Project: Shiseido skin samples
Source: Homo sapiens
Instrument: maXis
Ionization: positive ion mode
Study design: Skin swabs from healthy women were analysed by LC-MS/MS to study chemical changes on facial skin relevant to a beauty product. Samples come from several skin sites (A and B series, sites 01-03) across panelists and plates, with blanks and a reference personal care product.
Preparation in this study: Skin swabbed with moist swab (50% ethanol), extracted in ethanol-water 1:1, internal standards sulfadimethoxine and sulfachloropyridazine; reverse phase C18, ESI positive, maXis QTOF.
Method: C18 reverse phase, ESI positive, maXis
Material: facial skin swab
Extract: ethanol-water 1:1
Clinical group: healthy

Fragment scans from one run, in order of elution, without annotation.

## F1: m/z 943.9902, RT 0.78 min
617.7687;0.025
628.7496;0.029
681.9091;0.006
702.3508;0.036
773.6492;0.008
774.0335;0.020
796.7037;0.026
872.6189;0.007
943.9906;1.000

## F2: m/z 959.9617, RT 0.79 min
320.7623;0.045
432.4801;0.267
442.4952;0.199
456.9495;0.184
469.9277;0.197
582.6170;0.045
620.8044;0.181
713.9571;0.191
775.0924;0.128
803.9783;0.156
816.7799;0.151
825.8290;0.091
826.9460;0.121
833.2250;0.186
843.9772;0.136
845.9691;0.161
882.6612;0.116
905.6428;0.154
940.9897;0.232
941.4740;0.254
957.9877;0.330
959.9543;1.000

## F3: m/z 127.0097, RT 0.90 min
99.0054;1.000
102.9806;0.823
107.9717;0.415
120.9939;0.723

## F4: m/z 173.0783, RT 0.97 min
120.9810;0.125
130.0380;0.059
154.0532;0.070
173.0775;1.000

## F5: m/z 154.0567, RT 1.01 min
106.0266;0.167
106.9947;0.122
107.9504;0.176
108.9575;0.120
119.0294;0.195
125.9585;0.036
130.9791;0.115
135.0010;0.111
137.0963;0.133
154.0574;1.000

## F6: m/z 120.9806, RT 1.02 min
84.9596;1.000
97.0279;0.189
102.9697;0.498
107.8748;0.025
120.9807;0.705

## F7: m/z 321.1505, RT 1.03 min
194.9134;0.335
201.0654;0.241
218.1701;0.048
234.9034;0.188
252.1779;0.051
252.9761;0.080
253.0883;0.032
275.0948;0.169
299.9139;0.164
302.1545;0.137
304.1431;0.185
321.1538;1.000

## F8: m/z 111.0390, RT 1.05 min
74.9755;0.797
79.0203;0.968
88.0245;1.000
98.9736;0.150
99.0526;0.464
100.0298;0.824
108.0174;0.542

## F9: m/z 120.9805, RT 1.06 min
84.9599;1.000
97.0295;0.254
102.9724;0.327
104.9875;0.122
120.9823;0.815

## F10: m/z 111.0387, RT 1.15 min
87.0039;0.787
88.0238;1.000
97.0269;0.926
100.0318;0.269

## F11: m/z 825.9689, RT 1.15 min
152.9796;0.063
227.9314;0.090
228.9082;0.146
254.9277;0.113
268.8807;0.073
320.9153;0.113
337.9005;0.173
353.9604;0.104
364.9002;0.153
433.9398;0.081
464.8890;0.086
469.9207;0.113
561.9503;0.081
562.9515;0.131
585.6866;0.089
646.6735;0.104
680.8028;0.137
693.9515;0.131
694.9490;0.107
758.7758;0.090
823.0211;0.117
825.9667;1.000

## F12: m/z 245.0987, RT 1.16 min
116.0000;0.108
118.0845;0.097
149.0189;0.099
180.8384;0.024
206.9822;0.124
223.9762;0.108
230.1362;0.140
245.0995;1.000

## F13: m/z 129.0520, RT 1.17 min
105.0231;0.194
105.0404;0.046
114.0422;0.210
123.0490;0.180
129.0535;1.000

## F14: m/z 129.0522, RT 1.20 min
111.9589;0.173
115.0419;0.186
129.0497;1.000

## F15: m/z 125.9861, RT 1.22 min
84.9574;0.283
99.0006;1.000
108.9843;0.545
113.9336;0.323
113.9593;0.141
114.0182;0.364

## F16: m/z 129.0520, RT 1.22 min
74.9331;0.187
105.0392;0.333
111.0435;0.248
116.9337;0.357
118.9470;0.061
129.0520;1.000

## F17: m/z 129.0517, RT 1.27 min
114.0491;0.359
125.8894;0.145
125.9984;0.062
126.8586;0.089
129.0539;1.000

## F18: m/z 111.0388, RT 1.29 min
79.0184;0.248
88.0230;0.222
88.5302;0.390
90.5265;1.000
92.1450;0.101
98.5121;0.618
99.5307;0.540

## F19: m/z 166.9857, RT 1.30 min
84.9671;0.233
85.0332;0.055
130.9610;0.194
131.9685;0.333
133.0063;0.072
148.9840;0.264
149.0032;0.240
151.1439;0.139
162.0159;0.381
163.0081;0.290
166.9834;1.000

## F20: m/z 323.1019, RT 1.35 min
145.0124;0.077
170.9563;0.155
189.0424;0.096
205.0367;0.115
207.0597;0.214
215.0625;0.164
222.0896;0.130
225.0685;0.169
233.0750;0.420
243.9577;0.126
251.0807;0.436
277.0992;1.000
278.0991;0.362
282.9132;0.218
295.1125;0.571
295.8732;0.133
296.1031;0.119
305.2431;0.141
321.1300;0.104
321.1561;0.278
321.1892;0.155
321.2473;0.178

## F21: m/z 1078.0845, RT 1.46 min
157.0433;0.108
157.0840;1.000
157.1408;0.045
158.0516;0.044
158.0861;0.040
158.1159;0.100
175.0888;0.050
307.1012;0.036
666.8917;0.048
836.6229;0.038
922.0272;0.036
949.7642;0.045
987.7276;0.023
999.9140;0.035
1036.2354;0.044

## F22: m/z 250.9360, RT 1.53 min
133.0169;0.085
147.0987;0.061
172.1520;0.095
198.9327;0.108
223.0714;0.027
223.1172;0.072
233.9642;0.071
234.9512;1.000
235.0555;0.098
239.2438;0.072
239.9187;0.101
240.2888;0.025
249.2278;0.107
250.9347;0.200

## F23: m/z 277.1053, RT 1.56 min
180.9467;0.363
191.9377;0.395
199.9325;0.324
205.0838;0.266
224.8897;0.242
230.9244;0.695
230.9553;0.270
234.9494;0.480
248.9379;0.438
252.9638;0.262
257.9631;0.352
261.1162;0.289
266.9600;0.266
267.9444;0.398
277.1081;1.000

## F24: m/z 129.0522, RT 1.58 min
107.0685;0.422
110.9809;0.441
127.0284;0.708
129.0503;1.000

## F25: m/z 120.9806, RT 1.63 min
84.9601;1.000
102.9725;0.224
120.9796;0.496

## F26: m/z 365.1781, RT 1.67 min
117.1205;0.057
215.0881;0.061
236.9289;0.092
263.7867;0.032
267.7044;0.020
271.8531;0.055
278.0967;0.053
287.8725;0.091
300.8827;0.101
312.9570;0.077
321.1236;0.101
346.1674;0.096
365.1769;1.000

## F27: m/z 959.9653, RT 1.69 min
265.0137;0.153
357.9070;0.265
380.0554;0.103
442.4922;0.142
445.3986;0.263
453.9492;0.099
646.1911;0.177
647.3206;0.142
664.7041;0.082
672.0353;0.093
691.9462;0.091
703.7173;0.224
747.9634;0.110
807.6580;0.142
869.3654;0.144
887.6202;0.088
902.0541;0.088
949.9959;0.224
955.9597;0.114
957.9927;0.825
958.0868;0.088
959.9714;1.000

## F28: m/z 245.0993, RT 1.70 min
203.0320;0.143
221.0417;0.100
227.1125;0.095
229.7394;0.073
245.0988;1.000

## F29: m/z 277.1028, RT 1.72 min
150.9985;0.205
181.0388;0.228
195.1362;0.215
199.9393;0.260
203.1764;0.171
234.1312;0.199
234.9527;0.186
237.0591;0.255
252.9693;0.139
253.9654;0.226
257.9271;0.255
258.1236;0.047
259.1011;0.207
275.0991;0.163
277.1047;1.000

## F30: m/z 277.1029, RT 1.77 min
124.0747;0.016
141.0524;0.081
189.0412;0.046
214.9078;0.075
215.8851;0.065
232.8958;0.053
247.1532;0.073
251.0122;0.086
252.9662;0.055
254.9770;0.072
257.1465;0.059
258.2502;0.046
277.1031;1.000

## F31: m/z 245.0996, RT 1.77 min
183.0173;0.059
198.9614;0.076
219.0538;0.074
229.0460;0.081
245.0992;1.000

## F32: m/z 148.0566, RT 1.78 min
113.0359;0.222
117.0373;0.187
123.0759;0.178
124.0515;0.158
125.9630;0.196
126.0455;0.249
131.0688;0.091
139.0496;1.000

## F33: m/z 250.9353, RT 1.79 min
139.0449;0.056
162.0605;0.143
171.0528;0.045
180.9191;0.037
190.0924;0.108
194.9514;0.151
198.9267;0.106
216.9382;0.397
216.9725;0.129
223.0807;0.149
228.0183;0.192
229.9927;0.114
234.9503;1.000
245.9627;0.147

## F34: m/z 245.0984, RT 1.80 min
133.0700;0.078
154.0508;0.111
193.9428;0.041
216.1022;0.106
228.9563;0.083
236.9980;0.107
245.0998;1.000

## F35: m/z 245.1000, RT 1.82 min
85.9543;0.031
164.8427;0.029
176.8941;0.155
203.1112;0.076
211.0271;0.155
212.2275;0.035
237.0624;0.166
245.0984;1.000

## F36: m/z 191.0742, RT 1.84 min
84.9600;0.046
115.0779;0.184
116.9646;0.230
125.0300;0.209
125.9834;0.464
144.0057;0.131
160.0563;0.306
174.9728;0.276
182.0674;0.338
191.0733;1.000

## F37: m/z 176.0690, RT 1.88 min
101.0260;0.057
130.0498;0.050
132.0467;0.080
138.9674;0.057
141.0866;0.028
154.0550;0.354
156.0486;0.047
157.9609;0.064
158.9709;0.056
159.9623;0.061
176.0700;1.000

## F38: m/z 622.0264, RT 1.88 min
206.9791;0.118
229.9212;0.073
248.9217;0.065
248.9794;0.056
269.9366;0.069
287.9552;0.062
291.9499;0.063
311.9459;0.119
338.1153;0.085
359.4127;0.085
373.9638;0.136
393.3612;0.132
393.9727;0.072
396.9641;0.079
410.7574;0.109
455.9928;0.215
456.9845;0.073
475.9773;0.068
477.9899;0.144
558.6516;0.124
590.7466;0.191
622.0311;1.000

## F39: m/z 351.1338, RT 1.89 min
165.9425;0.022
173.0276;0.131
181.0411;0.190
212.9218;0.171
237.0199;0.106
237.0676;0.253
246.8991;0.214
263.0811;0.184
264.0814;0.147
290.1278;0.094
306.8955;0.253
307.1002;0.414
331.0237;0.098
331.2272;0.106
335.0182;0.184
344.2315;0.037
349.1848;0.218
351.1330;1.000

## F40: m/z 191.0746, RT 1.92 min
84.9587;0.118
98.0740;0.029
138.0441;0.393
160.0562;0.513
174.9740;0.147
176.1288;0.034
181.0398;0.117
191.0757;1.000

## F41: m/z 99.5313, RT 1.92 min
79.0714;0.124
97.0303;0.432
99.5346;1.000

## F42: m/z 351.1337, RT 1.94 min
101.0570;0.368
151.0970;0.667
163.0271;0.880
175.0301;0.633
176.0770;1.000
240.0555;0.564
240.8748;0.573
262.0651;0.547
263.0785;0.445
292.8890;0.718
297.7221;0.633
302.9949;0.641
307.0789;0.556

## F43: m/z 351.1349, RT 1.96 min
101.0587;0.595
193.0311;0.308
193.9789;0.532
219.0564;0.469
225.0454;0.490
235.1023;0.504
263.0857;0.713
271.1088;0.791
289.0940;0.399
298.8687;0.713
309.2087;0.259
330.2037;0.203
331.2154;0.140
335.0902;0.748
349.0351;0.497
349.1454;0.706
349.1807;1.000
349.2157;0.469

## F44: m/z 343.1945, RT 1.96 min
89.0601;0.114
101.0603;0.095
103.0800;0.149
163.0349;0.099
163.0992;0.120
167.1550;0.094
177.0070;0.081
181.0978;0.077
219.1205;0.048
229.1483;0.085
230.1559;0.095
237.1297;0.071
268.9058;0.046
281.1518;0.082
282.2105;0.073
299.0813;0.087
300.8766;0.071
324.0326;0.111
325.1873;0.077
341.1698;0.062
341.2631;0.143
343.1974;1.000

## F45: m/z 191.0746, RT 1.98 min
105.9615;0.070
119.0895;0.117
125.9875;0.057
138.0434;0.159
144.1016;0.197
159.0319;0.068
160.0552;1.000
162.0100;0.094
167.0169;0.084
174.9684;0.069
175.0039;0.090
181.0388;0.070
191.0735;0.413

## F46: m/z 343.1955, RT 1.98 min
89.0553;0.370
101.0593;1.000
151.1007;0.089
184.0551;0.398
185.1301;0.317
216.9041;0.350
217.1604;0.447
219.0519;0.366
219.1136;0.224
231.0490;0.337
238.9714;0.272
261.8749;0.337
263.1494;0.224
269.1450;0.492
275.7460;0.150
279.9157;0.455
282.2338;0.118
287.2289;0.240
297.0532;0.297
305.2750;0.264
324.9302;0.240
341.2614;0.801

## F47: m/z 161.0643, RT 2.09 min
84.9579;0.008
102.9746;0.008
112.9591;0.010
113.0335;0.007
114.9635;0.007
116.9884;0.009
117.0398;0.021
117.1078;0.012
117.1272;0.011
125.9867;0.006
126.0446;0.032
135.0481;0.022
137.0077;0.005
139.0526;0.113
143.9979;0.017
145.0228;0.009
146.0181;0.007
148.0295;0.007
148.0580;0.014
161.0641;1.000

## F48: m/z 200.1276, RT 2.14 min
106.9920;0.571
140.1087;0.890
150.0536;0.133
154.1254;1.000
158.9788;0.474
169.1744;0.133
176.9685;0.571
178.0054;0.645
182.9781;0.696
194.9940;0.571
200.1256;0.845

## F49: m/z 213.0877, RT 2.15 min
132.0417;0.061
138.0436;0.076
141.0477;0.065
144.0031;0.042
145.0185;0.039
145.0508;0.062
147.0470;0.185
154.0593;0.085
160.0555;0.272
161.0605;0.064
162.0513;0.082
163.0237;0.041
177.0832;0.015
182.0705;0.134
182.2248;0.014
193.0327;0.059
195.1216;0.068
207.0505;0.033
213.0883;1.000

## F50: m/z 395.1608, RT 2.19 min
207.0529;0.026
219.0544;0.035
245.0612;0.053
247.0688;0.032
263.0755;0.024
263.1333;0.031
263.9364;0.031
278.0885;0.030
289.0918;0.050
289.1191;0.028
307.0632;0.026
307.1031;0.042
333.1205;0.028
347.0257;0.022
349.1295;0.024
351.1314;0.098
354.2361;0.022
374.8725;0.035
377.1416;0.028
393.1735;0.070
393.2116;0.027
395.1642;1.000

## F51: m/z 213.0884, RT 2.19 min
125.9848;0.250
138.0417;0.310
154.0645;0.231
160.0583;1.000
166.9881;0.301
194.9454;0.172
209.0582;0.086
213.0899;0.384

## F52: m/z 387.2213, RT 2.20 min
89.0530;0.225
98.0584;0.153
102.0635;0.372
145.0841;0.161
179.0391;0.235
187.0850;0.161
212.0566;0.167
215.1288;0.139
265.0901;0.169
280.1187;0.125
281.1533;0.123
312.2329;0.143
316.8520;0.259
319.0296;0.195
321.2182;0.163
323.1353;0.121
339.2324;0.151
344.0751;0.197
360.3719;0.183
368.9020;0.147
385.2637;0.159
387.2224;1.000

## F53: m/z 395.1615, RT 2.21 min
164.9441;0.043
198.0849;0.044
219.0555;0.038
237.0605;0.012
246.9529;0.038
253.0062;0.012
263.0776;0.061
263.2057;0.008
264.0812;0.028
272.0657;0.054
277.1269;0.024
281.1755;0.031
307.1048;0.091
308.1045;0.010
318.1073;0.034
348.1877;0.034
351.1332;0.123
378.1902;0.032
379.0456;0.039
388.1694;0.032
393.1715;0.023
395.1636;1.000

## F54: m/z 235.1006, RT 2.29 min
84.9616;0.041
133.1705;0.031
140.0386;0.026
145.0505;0.050
154.0536;0.031
160.0550;0.123
160.1029;0.062
160.9693;0.018
167.0666;0.041
176.0690;0.067
182.0694;0.389
189.0753;0.057
190.9406;0.025
193.0317;0.048
204.0840;0.108
213.0587;0.031
213.0853;0.089
219.0552;0.101
235.0996;1.000

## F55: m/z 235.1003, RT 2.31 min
127.0354;0.037
145.0523;0.118
160.0555;0.115
167.0616;0.035
181.0344;0.030
182.0671;0.133
194.9525;0.038
204.0779;0.054
207.0449;0.043
207.1760;0.044
208.9207;0.035
213.0940;0.060
216.9444;0.065
219.0510;0.028
221.2473;0.060
231.1615;0.008
235.1022;1.000

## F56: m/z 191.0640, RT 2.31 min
116.9532;0.043
118.9418;0.037
125.9860;0.041
134.9737;0.064
138.0314;0.091
147.0333;0.036
149.0099;0.056
151.9353;0.061
155.0435;0.016
161.0004;0.048
169.0523;0.111
171.9899;0.042
174.9770;0.126
176.9845;0.082
177.1572;0.014
178.9975;0.108
191.0645;1.000

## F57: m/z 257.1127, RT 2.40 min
123.1139;0.021
133.0858;0.021
154.0551;0.024
159.1384;0.024
160.0548;0.021
167.0627;0.076
173.0633;0.021
175.0280;0.028
177.1138;0.019
182.0695;0.154
189.0733;0.079
190.0795;0.018
204.0844;0.073
204.8029;0.027
205.0809;0.023
211.0874;0.021
213.0930;0.024
222.9932;0.022
224.0707;0.025
235.0991;0.074
239.1546;0.031
257.1146;1.000

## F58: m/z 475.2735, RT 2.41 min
99.0441;0.090
101.0583;0.044
133.0872;0.289
145.0849;0.034
151.0367;0.068
163.1237;0.036
195.1192;0.094
207.1241;0.081
251.0745;0.035
269.1615;0.054
289.0925;0.036
295.1725;0.033
319.0853;0.120
325.1841;0.061
357.2141;0.062
358.2265;0.033
401.2442;0.045
408.2638;0.037
409.1891;0.038
472.1879;0.053
473.2648;0.034
475.2755;1.000

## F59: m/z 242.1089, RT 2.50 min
101.0566;0.023
111.0801;0.021
123.1167;0.024
123.1297;0.021
139.0525;0.026
152.0567;0.017
154.0581;0.025
167.0730;0.044
174.0708;0.068
176.0669;0.022
186.9557;0.031
189.0425;0.029
194.9040;0.032
199.0850;0.025
202.1026;0.023
207.0507;0.033
211.0479;0.020
219.0570;0.081
220.0968;0.135
233.0641;0.018
237.0757;0.028
242.1096;1.000

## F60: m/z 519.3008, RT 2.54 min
133.0834;0.228
134.0892;0.207
145.0835;0.145
151.0963;0.050
186.0319;0.053
190.1185;0.055
229.0570;0.047
249.0655;0.045
269.1585;0.051
286.0945;0.059
307.1735;0.044
313.1820;0.070
320.9212;0.051
323.8894;0.064
339.2070;0.045
357.1377;0.046
378.7579;0.049
404.4947;0.053
498.9849;0.072
507.4965;0.141
507.9969;0.048
519.2988;1.000

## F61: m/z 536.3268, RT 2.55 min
101.0573;0.059
133.0858;0.130
145.0858;0.127
152.9933;0.061
171.0201;0.060
181.0435;0.089
187.0976;0.072
252.0725;0.078
330.6648;0.059
416.2488;0.063
445.2629;0.073
464.7922;0.069
474.2558;0.065
485.1194;0.066
493.2848;0.066
495.3635;0.077
509.1122;0.074
519.3005;1.000
520.3000;0.177
521.3057;0.082
521.3466;0.070
536.3268;0.243

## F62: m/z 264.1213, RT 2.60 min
158.1233;0.045
182.0644;0.049
189.0763;0.071
198.0894;0.087
208.0843;0.049
211.0914;0.069
220.0945;0.258
221.0973;0.053
232.9242;0.078
233.0974;0.055
242.1032;0.203
247.0199;0.069
251.0764;0.057
261.1446;0.047
264.1241;1.000

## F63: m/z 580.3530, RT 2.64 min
101.0597;0.093
119.0682;0.116
133.0860;0.235
224.1561;0.095
233.1342;0.107
276.0032;0.099
348.8581;0.078
354.1199;0.090
357.2126;0.102
391.1097;0.090
432.1054;0.084
500.8750;0.084
519.2958;0.081
523.2615;0.122
529.3183;0.094
533.2602;0.100
563.3307;1.000
564.3355;0.149
565.3318;0.104
571.5034;0.091
578.3442;0.095
580.3560;0.230
